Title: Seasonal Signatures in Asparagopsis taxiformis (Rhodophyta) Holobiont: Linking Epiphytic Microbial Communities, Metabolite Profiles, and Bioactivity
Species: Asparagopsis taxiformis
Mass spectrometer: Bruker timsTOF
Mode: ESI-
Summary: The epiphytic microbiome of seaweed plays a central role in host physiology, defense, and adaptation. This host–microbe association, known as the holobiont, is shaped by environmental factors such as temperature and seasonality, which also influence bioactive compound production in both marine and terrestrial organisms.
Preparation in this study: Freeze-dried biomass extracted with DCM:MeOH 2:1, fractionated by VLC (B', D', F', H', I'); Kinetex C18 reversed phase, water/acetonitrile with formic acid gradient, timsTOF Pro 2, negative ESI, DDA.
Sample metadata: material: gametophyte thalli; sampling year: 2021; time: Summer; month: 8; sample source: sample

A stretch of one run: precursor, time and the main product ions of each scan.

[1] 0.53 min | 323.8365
290.827[13]
218.833[20]
200.895[13]
174.840[23]
172.842[17]
135.985[19]
133.991[23]
129.054[13]
126.904[100]
124.006[56]
116.998[14]
106.041[13]

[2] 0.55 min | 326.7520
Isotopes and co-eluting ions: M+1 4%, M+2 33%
126.904[100]
109.923[24]

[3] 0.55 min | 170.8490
155.953[28]
126.895[100]

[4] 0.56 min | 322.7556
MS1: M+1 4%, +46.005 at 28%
184.822[73]
126.905[100]
124.006[33]

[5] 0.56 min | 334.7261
334.723[27]
126.905[100]
114.999[7]

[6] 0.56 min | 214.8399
172.843[32]
170.845[100]

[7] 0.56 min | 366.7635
184.825[33]
178.917[19]
172.841[26]
126.905[100]

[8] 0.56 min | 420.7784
286.723[19]
223.859[52]
184.824[21]
180.826[23]
141.017[21]
126.904[100]

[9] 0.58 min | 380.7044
126.905[100]

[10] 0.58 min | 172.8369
128.894[100]

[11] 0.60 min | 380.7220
126.905[100]

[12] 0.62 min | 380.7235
126.905[100]

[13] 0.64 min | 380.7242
126.905[100]

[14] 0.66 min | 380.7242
126.905[100]

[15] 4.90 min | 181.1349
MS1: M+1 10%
100.926[100]

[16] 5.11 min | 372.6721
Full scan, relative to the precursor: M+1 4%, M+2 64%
160.843[100]

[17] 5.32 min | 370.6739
160.844[100]
158.845[77]

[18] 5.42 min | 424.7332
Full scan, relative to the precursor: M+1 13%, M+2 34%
354.750[13]
353.752[16]
352.747[100]
351.752[25]
350.751[36]
350.737[11]
263.901[9]
126.906[28]

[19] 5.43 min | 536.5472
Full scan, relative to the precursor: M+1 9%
536.548[48]
250.754[100]
182.818[76]
116.929[75]

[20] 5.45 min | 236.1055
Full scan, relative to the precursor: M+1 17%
192.112[100]
177.092[71]

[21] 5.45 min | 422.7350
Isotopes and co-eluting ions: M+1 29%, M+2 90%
422.735[13]
352.749[60]
351.751[39]
350.749[100]
342.807[13]
269.826[14]
192.911[14]
188.022[12]
149.104[16]
126.906[38]

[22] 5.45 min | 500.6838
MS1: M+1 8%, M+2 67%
418.186[50]
282.910[40]
126.906[100]
114.985[42]

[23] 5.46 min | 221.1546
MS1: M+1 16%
221.154[100]
205.122[62]

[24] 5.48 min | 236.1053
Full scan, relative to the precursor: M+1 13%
177.092[100]

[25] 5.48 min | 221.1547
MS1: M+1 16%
221.153[100]
205.121[58]

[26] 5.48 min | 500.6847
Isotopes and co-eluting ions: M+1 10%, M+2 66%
112.986[100]

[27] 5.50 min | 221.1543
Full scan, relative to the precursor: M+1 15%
221.154[100]

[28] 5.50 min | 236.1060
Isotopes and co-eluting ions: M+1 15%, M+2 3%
190.108[100]
177.092[93]
137.097[90]

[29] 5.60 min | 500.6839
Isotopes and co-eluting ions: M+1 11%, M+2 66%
218.048[34]
126.906[100]

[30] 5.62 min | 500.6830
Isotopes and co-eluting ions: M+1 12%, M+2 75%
126.906[100]

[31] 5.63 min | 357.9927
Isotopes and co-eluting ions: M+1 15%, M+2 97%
311.945[36]
299.047[37]
265.057[64]
264.051[50]
252.947[43]
251.290[82]
249.027[71]
248.057[100]
206.947[35]
126.906[44]

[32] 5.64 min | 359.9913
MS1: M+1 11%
269.961[37]
254.936[100]
126.906[74]

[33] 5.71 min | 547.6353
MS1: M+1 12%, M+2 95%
474.658[53]
270.989[39]
126.906[100]

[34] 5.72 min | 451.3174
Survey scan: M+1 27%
391.294[46]
372.673[34]
347.307[87]
261.905[23]
162.842[26]
160.843[29]
153.054[26]
126.905[100]

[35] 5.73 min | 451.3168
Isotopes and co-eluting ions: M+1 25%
391.295[72]
348.308[56]
347.304[100]
126.905[64]

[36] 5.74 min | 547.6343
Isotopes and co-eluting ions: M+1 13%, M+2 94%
264.079[13]
246.909[11]
126.905[100]

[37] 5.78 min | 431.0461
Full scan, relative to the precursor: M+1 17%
264.872[3]
126.905[100]

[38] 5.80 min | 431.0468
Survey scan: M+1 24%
248.874[4]
150.057[6]
138.055[8]
126.905[100]

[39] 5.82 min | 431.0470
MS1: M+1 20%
368.676[4]
138.057[5]
126.905[100]

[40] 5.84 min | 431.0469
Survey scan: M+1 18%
138.055[5]
126.905[100]

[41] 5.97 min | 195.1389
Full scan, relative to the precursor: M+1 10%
195.139[100]
179.107[76]

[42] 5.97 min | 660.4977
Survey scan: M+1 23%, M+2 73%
660.495[99]
658.506[100]
276.800[41]
258.844[32]
126.905[79]

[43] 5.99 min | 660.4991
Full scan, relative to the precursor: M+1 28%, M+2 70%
660.502[100]
658.505[47]
649.752[16]
126.904[76]

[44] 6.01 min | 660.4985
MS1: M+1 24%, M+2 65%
660.500[100]
658.497[27]
578.575[10]
126.904[72]

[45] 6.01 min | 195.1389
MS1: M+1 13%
195.139[100]

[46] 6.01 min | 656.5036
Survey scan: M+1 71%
656.505[45]
574.586[16]
126.904[100]

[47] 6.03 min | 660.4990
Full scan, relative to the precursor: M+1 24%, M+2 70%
660.498[100]
658.496[43]
580.569[13]
126.904[75]

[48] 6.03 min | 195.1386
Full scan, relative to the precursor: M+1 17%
195.138[100]

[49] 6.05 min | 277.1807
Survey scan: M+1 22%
277.181[100]
205.159[27]

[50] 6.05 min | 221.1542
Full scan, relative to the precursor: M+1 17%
221.156[100]

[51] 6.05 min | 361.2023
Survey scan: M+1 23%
221.152[100]

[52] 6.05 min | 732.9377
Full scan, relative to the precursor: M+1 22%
126.905[100]

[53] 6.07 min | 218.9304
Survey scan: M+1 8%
174.843[15]
126.905[100]

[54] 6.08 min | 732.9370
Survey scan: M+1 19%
126.905[100]

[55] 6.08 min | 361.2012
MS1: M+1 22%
298.247[49]
221.155[100]

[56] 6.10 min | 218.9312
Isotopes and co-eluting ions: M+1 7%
174.843[9]
126.904[100]

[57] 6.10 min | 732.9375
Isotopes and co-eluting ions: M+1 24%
126.905[100]

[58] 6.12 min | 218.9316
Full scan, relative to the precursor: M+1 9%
218.932[20]
174.014[21]
126.904[100]

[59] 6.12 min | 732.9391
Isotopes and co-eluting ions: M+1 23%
126.905[100]

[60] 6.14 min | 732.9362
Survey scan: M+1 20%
126.905[100]

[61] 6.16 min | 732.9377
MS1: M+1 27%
126.905[100]

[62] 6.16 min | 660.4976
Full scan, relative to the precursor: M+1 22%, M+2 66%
660.496[100]
658.500[41]
580.564[13]
126.904[58]

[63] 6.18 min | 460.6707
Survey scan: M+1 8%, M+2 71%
126.901[100]
